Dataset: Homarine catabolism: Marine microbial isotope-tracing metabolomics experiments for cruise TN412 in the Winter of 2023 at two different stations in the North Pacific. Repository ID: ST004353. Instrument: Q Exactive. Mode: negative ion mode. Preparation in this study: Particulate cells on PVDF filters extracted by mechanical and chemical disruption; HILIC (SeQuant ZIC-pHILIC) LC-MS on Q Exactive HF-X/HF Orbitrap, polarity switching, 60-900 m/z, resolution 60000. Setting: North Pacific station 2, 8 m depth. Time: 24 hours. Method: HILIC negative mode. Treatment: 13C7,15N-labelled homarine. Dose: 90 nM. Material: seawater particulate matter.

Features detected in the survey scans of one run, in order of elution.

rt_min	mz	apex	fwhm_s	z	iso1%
8.76	176.082	5.1e4	26	-	-
8.77	96.984	4.7e4	38	-	-
8.79	95.975	5.1e4	55	-	-
8.83	180.052	1.5e5	14	-	-
8.83	180.957	1.4e5	49	-	-
8.83	94.040	4.9e4	26	-	-
8.85	172.957	2.5e5	39	-	-
8.85	154.946	1.3e5	27	-	-
8.85	471.943	5.0e4	9	-	-
8.85	242.078	5.0e4	6	-	-
8.85	61.037	4.3e4	6	-	-
8.85	212.235	4.1e4	18	-	-
8.87	111.019	1.2e5	46	-	-
8.87	84.019	1.0e5	6	-	-
8.87	101.034	5.3e4	35	-	-
8.87	110.024	4.9e4	8	-	-
8.88	61.017	3.7e5	6	-	-
8.88	124.050	2.6e5	11	-	-
8.88	108.019	2.4e5	9	-	-
8.88	67.029	2.1e5	8	-	-
8.88	96.056	1.8e5	47	-	-
8.88	99.019	1.7e5	8	-	-
8.88	114.019	1.5e5	24	-	-
8.88	140.045	1.1e5	6	-	-
8.88	211.912	7.0e4	4	-	-
8.88	150.030	6.5e4	26	-	-
8.88	257.939	5.5e4	6	-	-
8.88	337.906	5.4e4	19	-	-
8.88	212.240	4.6e4	4	-	-
8.88	116.034	4.3e4	17	-	-
8.91	102.055	1.5e5	58	-	-
8.93	93.045	5.2e4	31	-	-
8.93	230.105	4.3e4	7	-	-
8.94	61.036	8.2e4	16	-	-
8.94	101.023	6.0e4	21	-	-
8.96	196.062	5.5e4	11	-	-
8.96	160.097	4.9e4	12	-	-
8.98	178.061	4.4e4	12	-	-
9.01	112.039	4.7e4	19	-	-
9.02	95.979	2.4e5	112	-	-
9.02	172.023	5.8e4	14	-	-
9.04	124.050	2.3e5	8	-	-
9.07	163.896	1.1e5	7	-	-
9.07	134.960	5.5e4	22	-	-
9.08	165.894	8.8e4	8	-	-
9.08	116.071	6.3e4	18	-	-
9.08	133.015	5.1e4	13	-	-
9.10	61.017	2.5e5	13	-	-
9.13	63.999	7.8e4	36	-	-
9.13	156.942	5.9e4	43	-	-
9.15	61.005	7.7e4	13	-	-
9.15	174.067	5.1e4	14	-	-
9.15	143.035	4.3e4	13	-	-
9.15	110.024	4.2e4	7	-	-
9.16	118.910	5.3e4	10	-	-
9.16	211.912	4.3e4	11	-	-
9.18	76.987	3.2e5	5	-	-
9.18	252.884	1.8e5	28	-	-
9.18	161.082	1.1e5	7	-	-
9.18	127.050	1.0e5	15	-	-
9.18	215.009	7.0e4	22	-	-
9.18	117.045	5.7e4	44	-	-
9.19	61.115	2.3e5	7	-	-
9.19	137.046	7.1e4	9	-	-
9.19	191.093	6.9e4	16	-	-
9.19	71.013	5.4e4	12	-	-
9.19	124.046	4.6e4	10	-	-
9.24	74.024	1.9e5	60	-	-
9.24	253.093	1.4e5	12	-	-
9.24	204.088	4.7e4	8	-	-
9.25	66.008	3.8e5	5	-	-
9.25	165.077	1.2e5	19	-	-
9.25	96.008	1.2e5	26	-	-
9.25	210.078	1.1e5	15	-	-
9.25	160.062	1.1e5	11	-	-
9.25	94.003	9.5e4	13	-	-
9.25	296.687	7.8e4	10	-	-
9.25	305.680	7.1e4	21	-	-
9.25	225.089	7.1e4	6	-	-
9.25	179.057	6.2e4	20	-	-
9.27	180.841	2.5e5	24	-	-
9.27	78.931	7.2e4	25	-	-
9.27	386.641	6.3e4	11	-	-
9.28	200.822	8.7e4	10	-	-
9.28	133.059	8.0e4	13	-	-
9.28	139.050	7.2e4	24	-	-
9.28	120.908	7.1e4	32	-	-
9.30	304.680	3.3e5	36	-	-
9.30	308.676	1.4e5	30	-	-
9.30	304.729	6.6e4	7	-	-
9.31	61.001	3.0e5	7	-	-
9.31	254.882	1.8e5	26	-	-
9.31	214.081	1.4e5	54	-	-
9.31	388.639	9.5e4	17	-	-
9.31	158.844	8.5e4	20	-	-
9.31	144.974	7.2e4	8	-	-
9.33	146.035	1.5e5	9	-	-
9.33	160.842	1.5e5	17	-	-
9.33	61.998	1.2e5	191	-	-
9.33	164.046	1.1e5	21	-	-
9.33	303.681	1.1e5	32	-	-
9.33	158.046	9.1e4	17	-	-
9.33	80.877	9.1e4	25	-	-
9.33	174.067	7.8e4	19	-	-
9.33	162.840	6.8e4	12	-	-
9.33	226.947	5.2e4	21	-	-
9.34	265.737	2.3e5	13	-	-
9.34	115.075	2.0e5	99	-	-
9.34	80.954	1.0e5	13	-	-
9.34	80.902	8.9e4	16	-	-
9.34	218.896	7.6e4	26	-	-
9.34	212.236	5.2e4	9	-	-
9.36	300.684	9.1e4	33	-	-
9.36	80.902	7.3e4	20	-	-
9.36	77.968	5.8e4	14	-	-
9.36	212.132	4.9e4	83	-	-
9.38	178.843	2.2e5	25	-	-
9.38	101.060	1.5e5	123	-	-
9.38	133.040	1.4e5	12	-	-
9.38	208.110	1.1e5	11	-	-
9.38	158.071	8.1e4	10	-	-
9.38	298.686	6.4e4	20	-	-
9.38	98.035	5.8e4	7	-	-
9.39	214.080	1.5e5	67	-	-
9.39	284.733	1.2e5	23	-	-
9.39	286.731	1.2e5	23	-	-
9.39	121.028	1.2e5	34	-	-
9.39	215.009	7.4e4	41	-	-
9.39	178.062	5.7e4	6	-	-
9.41	296.687	1.0e5	11	-	-
9.41	96.984	6.6e4	13	-	-
9.41	129.091	5.9e4	44	-	-
9.44	301.889	8.2e4	18	-	-
9.44	265.922	7.6e4	8	-	-
9.44	157.012	6.2e4	17	-	-
9.45	301.683	7.9e4	32	-	-
9.47	61.027	1.1e5	29	-	-
9.47	61.004	7.6e4	11	-	-
9.47	303.887	6.1e4	14	-	-
9.49	302.683	2.5e5	32	-	-
9.50	306.678	2.3e5	36	-	-
9.50	84.044	5.1e4	18	-	-
9.53	116.024	2.1e5	4	-	-
9.53	94.913	1.9e5	19	-	-
9.53	96.911	1.7e5	35	-	-
9.53	166.062	8.0e4	4	-	-
9.53	204.089	7.9e4	5	-	-
9.53	94.003	7.0e4	12	-	-
9.53	122.071	6.3e4	28	-	-
9.53	117.045	5.5e4	6	-	-
9.53	77.968	4.7e4	28	-	-
9.53	141.030	4.4e4	9	-	-
9.55	151.025	1.6e5	13	-	-
9.55	134.960	6.4e4	6	-	-
9.55	72.008	5.1e4	31	-	-
9.55	148.112	4.1e4	23	-	-
9.56	144.974	5.4e4	36	-	-
9.58	211.912	5.8e4	8	-	-
9.59	235.121	4.1e4	13	-	-
9.61	61.027	7.6e4	27	-	-
9.63	95.975	5.0e4	21	-	-
9.63	412.147	4.6e4	12	-	-
9.63	212.235	4.2e4	12	-	-
9.64	165.894	8.5e4	17	-	-
9.64	200.057	4.7e4	7	-	-
9.66	114.055	1.3e5	5	-	-
9.66	61.036	8.1e4	33	-	-
9.67	162.959	1.1e5	19	-	-
9.67	228.932	9.3e4	18	-	-
9.67	149.054	4.2e4	19	-	-
9.70	163.896	6.8e4	24	-	-
9.70	61.004	6.1e4	6	-	-
9.70	242.104	4.2e4	11	-	-
9.70	147.030	4.1e4	7	-	-
9.72	114.055	1.5e5	6	-	-
9.72	101.060	1.4e5	60	-	-
9.72	116.927	8.8e4	20	-	-
9.72	63.999	7.2e4	55	-	-
9.72	188.939	7.0e4	23	-	-
9.72	61.005	6.3e4	9	-	-
9.72	158.071	5.4e4	23	-	-
9.72	154.947	4.4e4	17	-	-
9.72	71.013	4.3e4	21	-	-
9.73	76.990	1.6e5	60	-	-
9.73	143.035	4.3e4	10	-	-
9.73	172.976	4.1e4	12	-	-
9.73	283.637	4.1e4	35	-	-
9.75	166.957	6.0e4	20	-	-
9.75	212.018	4.4e4	39	-	-
9.76	90.970	4.3e5	87	-	-
9.76	180.957	1.4e5	21	-	-
9.76	75.993	1.3e5	72	-	-
9.76	172.957	1.0e5	17	-	-
9.76	246.930	9.4e4	22	-	-
9.76	156.942	8.3e4	14	-	-
9.76	282.084	6.7e4	9	-	-
9.76	238.949	5.2e4	20	-	-
9.78	140.965	2.2e5	28	-	-
9.78	225.089	9.4e4	11	-	-
9.78	132.983	7.6e4	43	-	-
